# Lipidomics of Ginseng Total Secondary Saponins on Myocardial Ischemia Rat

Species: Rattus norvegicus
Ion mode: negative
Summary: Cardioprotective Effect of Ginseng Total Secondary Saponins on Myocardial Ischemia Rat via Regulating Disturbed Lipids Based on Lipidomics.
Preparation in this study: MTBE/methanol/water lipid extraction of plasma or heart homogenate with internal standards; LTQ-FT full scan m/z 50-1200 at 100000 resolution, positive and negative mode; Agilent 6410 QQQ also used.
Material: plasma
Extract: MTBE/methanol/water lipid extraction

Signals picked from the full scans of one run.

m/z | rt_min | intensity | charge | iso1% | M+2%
569.344 | 9.12 | 9.6e3 | - | - | -
568.361 | 9.15 | 3.0e6 | 1 | 27 | 3
1091.726 | 9.15 | 6.3e5 | 1 | 60 | 19
545.864 | 9.15 | 1.3e4 | 2 | 64 | -
1108.718 | 9.18 | 1.1e4 | 1 | 67 | -
636.350 | 9.20 | 7.0e4 | - | - | -
1081.698 | 9.20 | 9.6e3 | 1 | 64 | 28
480.303 | 9.22 | 8.9e3 | - | - | -
713.474 | 9.23 | 5.6e4 | 1 | 44 | 30
1003.675 | 9.23 | 5.2e4 | 1 | 50 | 14
480.310 | 9.23 | 4.2e4 | 1 | 24 | -
826.559 | 9.23 | 2.6e4 | 1 | 48 | 29
600.390 | 9.25 | 8.9e3 | 1 | 28 | -
854.581 | 9.27 | 9.1e3 | - | - | -
1117.745 | 9.29 | 9.8e3 | 1 | 54 | 25
594.378 | 9.31 | 1.6e5 | 1 | 31 | 5
662.366 | 9.33 | 1.1e4 | 1 | 34 | -
554.384 | 9.49 | 1.6e4 | 1 | 28 | -
582.379 | 9.62 | 7.5e4 | 1 | 29 | -
607.474 | 9.74 | 7.8e3 | - | - | -
723.503 | 9.80 | 5.6e4 | 1 | 39 | 9
853.578 | 9.80 | 4.5e4 | 1 | 46 | 11
713.474 | 9.80 | 3.9e4 | 1 | 42 | 34
836.588 | 9.80 | 3.4e4 | 1 | 44 | 14
740.493 | 9.82 | 7.8e4 | 1 | 36 | 6
826.559 | 9.82 | 3.3e4 | 1 | 38 | 24
712.397 | 10.04 | 8.5e3 | 1 | 37 | -
596.394 | 10.07 | 4.6e4 | 1 | 31 | 5
622.410 | 10.16 | 1.8e4 | 1 | 25 | -
740.493 | 10.24 | 8.3e4 | 1 | 35 | 7
713.474 | 10.24 | 5.2e4 | 1 | 35 | 30
853.578 | 10.24 | 4.4e4 | 1 | 45 | 10
826.559 | 10.24 | 3.5e4 | 1 | 42 | 24
465.305 | 10.25 | 7.5e4 | 1 | 29 | -
465.301 | 10.29 | 7.9e3 | 1 | 47 | -
712.397 | 10.33 | 2.0e4 | 1 | 46 | -
758.403 | 10.33 | 1.2e4 | 1 | 36 | -
775.393 | 10.33 | 8.6e3 | - | - | -
766.385 | 10.35 | 3.2e4 | 1 | 50 | 32
540.272 | 10.35 | 1.5e4 | 1 | 33 | -
568.363 | 10.35 | 7.1e3 | - | - | -
776.414 | 10.36 | 6.9e4 | 1 | 47 | 13
730.408 | 10.36 | 2.1e4 | 1 | 47 | 9
793.404 | 10.36 | 2.0e4 | 1 | 42 | -
582.415 | 10.36 | 9.9e3 | - | - | -
853.578 | 10.42 | 4.1e4 | 1 | 44 | -
826.559 | 10.42 | 3.1e4 | - | - | -
723.503 | 10.42 | 2.9e4 | 1 | 46 | 8
714.478 | 10.42 | 1.7e4 | - | - | -
715.471 | 10.42 | 1.5e4 | 1 | 38 | -
828.555 | 10.42 | 9.3e3 | 1 | 39 | -
714.413 | 10.51 | 7.9e4 | 1 | 46 | 9
760.419 | 10.51 | 6.9e4 | 1 | 40 | 10
777.409 | 10.51 | 5.1e4 | 1 | 46 | 11
750.390 | 10.53 | 8.8e4 | 1 | 46 | 28
828.407 | 10.53 | 3.0e4 | 1 | 49 | -
744.423 | 10.60 | 8.2e5 | 1 | 44 | 9
698.418 | 10.60 | 4.6e5 | 1 | 42 | 9
734.394 | 10.60 | 3.6e5 | 1 | 44 | 30
761.414 | 10.60 | 8.9e4 | 1 | 44 | 11
812.412 | 10.60 | 5.2e4 | 1 | 51 | 12
508.283 | 10.60 | 9.3e3 | - | - | -
699.408 | 10.60 | 7.4e3 | - | - | -
783.435 | 10.62 | 1.6e4 | 1 | 47 | -
551.360 | 10.75 | 1.8e4 | 1 | 33 | -
624.425 | 10.80 | 2.7e4 | 1 | 38 | -
650.441 | 10.87 | 3.0e4 | 1 | 37 | 10
740.493 | 10.98 | 6.5e4 | 1 | 41 | 9
713.474 | 10.98 | 3.9e4 | 1 | 38 | 39
853.578 | 10.98 | 2.5e4 | 1 | 57 | 13
826.559 | 10.98 | 2.3e4 | 1 | 48 | 31
627.410 | 11.00 | 7.3e3 | - | - | -
762.426 | 11.04 | 1.0e4 | 1 | 37 | 23
509.331 | 11.11 | 8.4e3 | - | - | -
621.402 | 11.11 | 7.8e3 | 1 | 38 | -
638.441 | 11.13 | 9.5e3 | 1 | 35 | -
714.413 | 11.29 | 9.4e3 | - | - | -
579.391 | 11.31 | 1.8e5 | 1 | 36 | 5
647.379 | 11.31 | 9.4e3 | 1 | 46 | -
879.478 | 11.31 | 7.8e3 | 1 | 51 | -
605.407 | 11.35 | 1.1e4 | 1 | 46 | -
652.457 | 11.42 | 4.0e4 | 1 | 35 | 6
678.472 | 11.44 | 1.2e4 | 1 | 30 | -
564.345 | 11.59 | 3.2e4 | 1 | 37 | -
761.546 | 11.66 | 9.1e3 | - | - | -
719.535 | 11.73 | 2.8e4 | 1 | 39 | -
716.475 | 11.73 | 2.1e4 | - | - | -
574.452 | 11.73 | 1.8e4 | 1 | 37 | -
855.504 | 11.73 | 1.3e4 | 1 | 44 | -
837.592 | 11.73 | 1.2e4 | 1 | 28 | -
709.506 | 11.73 | 1.2e4 | - | - | -
713.474 | 11.75 | 1.7e5 | 1 | 38 | -
738.509 | 11.75 | 5.5e4 | 1 | 43 | 10
531.351 | 11.75 | 3.8e4 | 1 | 32 | -
831.504 | 11.75 | 1.6e4 | 1 | 41 | -
830.499 | 11.75 | 1.6e4 | - | - | -
616.463 | 11.75 | 1.3e4 | 1 | 37 | -
725.435 | 11.75 | 1.3e4 | 1 | 42 | -
627.410 | 11.75 | 1.2e4 | - | - | -
618.478 | 11.75 | 1.1e4 | 1 | 35 | -
752.454 | 11.75 | 1.1e4 | 1 | 38 | -
530.355 | 11.75 | 9.3e3 | - | - | -
607.422 | 11.77 | 2.7e5 | 1 | 36 | 6
826.559 | 11.77 | 1.9e5 | 1 | 40 | 28
740.493 | 11.77 | 1.7e5 | 1 | 35 | 7
735.522 | 11.77 | 8.1e4 | 1 | 47 | 29
857.520 | 11.77 | 3.2e4 | 1 | 54 | -
939.644 | 11.77 | 3.0e4 | 1 | 46 | 28
675.410 | 11.77 | 2.3e4 | - | - | -
714.509 | 11.77 | 1.9e4 | 1 | 39 | -
819.567 | 11.77 | 1.2e4 | 1 | 47 | -
665.381 | 11.77 | 9.4e3 | - | - | -
629.404 | 11.77 | 7.2e3 | - | - | -
745.551 | 11.79 | 2.5e5 | 1 | 39 | 8
853.578 | 11.79 | 9.7e4 | 1 | 45 | 12
813.539 | 11.79 | 2.3e4 | 1 | 45 | 14
762.541 | 11.79 | 1.7e4 | 1 | 40 | -
764.524 | 11.79 | 1.4e4 | 1 | 48 | -
685.530 | 11.79 | 1.0e4 | - | - | -
803.510 | 11.79 | 6.9e3 | 1 | 50 | 39
715.471 | 11.80 | 5.2e4 | - | - | -
836.588 | 11.80 | 2.7e4 | - | - | -
966.664 | 11.80 | 1.0e4 | - | - | -
724.507 | 11.80 | 8.5e3 | - | - | -
600.391 | 11.84 | 1.3e4 | 1 | 40 | 35
898.562 | 11.86 | 7.4e4 | 1 | 53 | 15
881.520 | 11.86 | 6.1e4 | 1 | 52 | 15
848.546 | 11.88 | 2.1e4 | 1 | 55 | 13
762.508 | 11.89 | 1.1e4 | 1 | 46 | -
798.530 | 11.91 | 1.2e4 | 1 | 56 | -
771.567 | 11.91 | 9.5e3 | 1 | 35 | -
733.551 | 11.95 | 4.9e4 | 1 | 42 | 7
774.530 | 11.95 | 3.2e4 | 1 | 62 | -
864.532 | 11.95 | 1.3e4 | 1 | 49 | -
874.560 | 11.97 | 4.1e5 | 1 | 52 | 14
437.280 | 11.97 | 1.6e4 | 2 | 54 | -
942.549 | 11.97 | 1.5e4 | 1 | 61 | 16
836.546 | 11.97 | 1.2e4 | 1 | 46 | -
891.551 | 11.97 | 1.0e4 | 1 | 38 | -
900.577 | 11.97 | 9.1e3 | 1 | 45 | -
857.518 | 11.99 | 7.6e5 | 1 | 47 | 11
824.545 | 11.99 | 3.6e4 | 1 | 53 | -
925.507 | 11.99 | 2.6e4 | 1 | 59 | -
428.759 | 11.99 | 2.5e4 | 2 | 54 | -
833.519 | 12.02 | 2.3e5 | 1 | 45 | 14
800.545 | 12.02 | 1.1e5 | 1 | 51 | 13
901.506 | 12.02 | 1.0e4 | 1 | 44 | -
416.759 | 12.02 | 8.6e3 | 2 | 39 | -
853.579 | 12.04 | 1.7e4 | - | - | -
763.562 | 12.04 | 1.4e4 | - | - | -
883.535 | 12.06 | 1.3e5 | 1 | 49 | 14
800.527 | 12.06 | 8.1e3 | - | - | -
826.560 | 12.08 | 7.3e5 | 1 | 48 | 11
894.549 | 12.08 | 2.6e4 | 1 | 56 | 14
413.280 | 12.08 | 2.3e4 | 2 | 53 | -
766.541 | 12.08 | 1.3e4 | 1 | 44 | -
843.551 | 12.08 | 1.2e4 | - | - | -
859.536 | 12.10 | 7.2e4 | 1 | 52 | 17
812.545 | 12.10 | 2.8e4 | 1 | 45 | -
816.532 | 12.10 | 1.6e4 | 1 | 57 | -
788.546 | 12.13 | 3.9e4 | 1 | 47 | 48
918.550 | 12.13 | 3.4e4 | 1 | 52 | -
840.533 | 12.13 | 3.0e4 | 1 | 43 | 23
867.552 | 12.13 | 1.7e4 | 1 | 43 | -
850.560 | 12.15 | 2.2e6 | 1 | 51 | 13
425.281 | 12.15 | 6.2e4 | 2 | 57 | -
425.286 | 12.15 | 1.9e4 | 2 | 47 | -
747.523 | 12.15 | 9.6e3 | 1 | 36 | -
851.603 | 12.15 | 7.6e3 | 1 | 20 | -
871.535 | 12.17 | 3.3e4 | 1 | 55 | 16
747.566 | 12.18 | 1.7e6 | 1 | 40 | 8
687.546 | 12.18 | 4.0e4 | 1 | 38 | -
815.554 | 12.18 | 3.4e4 | 1 | 47 | 15
764.557 | 12.18 | 1.6e4 | 1 | 52 | -
876.577 | 12.20 | 1.2e5 | 1 | 54 | 15
737.537 | 12.20 | 1.8e4 | 1 | 49 | 31
635.453 | 12.20 | 1.6e4 | 1 | 37 | -
847.535 | 12.20 | 1.0e4 | 1 | 43 | 15
909.551 | 12.22 | 2.1e5 | 1 | 49 | -
773.582 | 12.22 | 7.1e4 | 1 | 45 | -
750.530 | 12.22 | 1.8e4 | - | - | -
814.561 | 12.22 | 9.1e3 | - | - | -
741.496 | 12.22 | 8.2e3 | - | - | -
762.509 | 12.24 | 3.4e4 | 1 | 40 | -
902.592 | 12.24 | 1.3e4 | 1 | 63 | -
776.546 | 12.25 | 4.1e4 | 1 | 41 | 17
816.533 | 12.25 | 2.7e4 | 1 | 49 | 36
826.560 | 12.27 | 2.5e6 | 1 | 50 | 12
413.280 | 12.27 | 7.2e4 | 2 | 50 | -
894.549 | 12.27 | 5.0e4 | 1 | 51 | -
766.540 | 12.27 | 2.1e4 | 1 | 43 | -
413.286 | 12.27 | 2.1e4 | 2 | 52 | -
843.551 | 12.27 | 1.9e4 | - | - | -
827.600 | 12.27 | 8.4e3 | - | - | -
911.563 | 12.29 | 3.5e4 | 1 | 56 | -
740.494 | 12.29 | 2.3e4 | - | - | -
827.542 | 12.29 | 2.2e4 | - | - | -
953.539 | 12.29 | 1.1e4 | 1 | 59 | -
885.549 | 12.31 | 3.5e6 | 1 | 50 | 13
442.775 | 12.31 | 1.1e5 | 2 | 62 | -
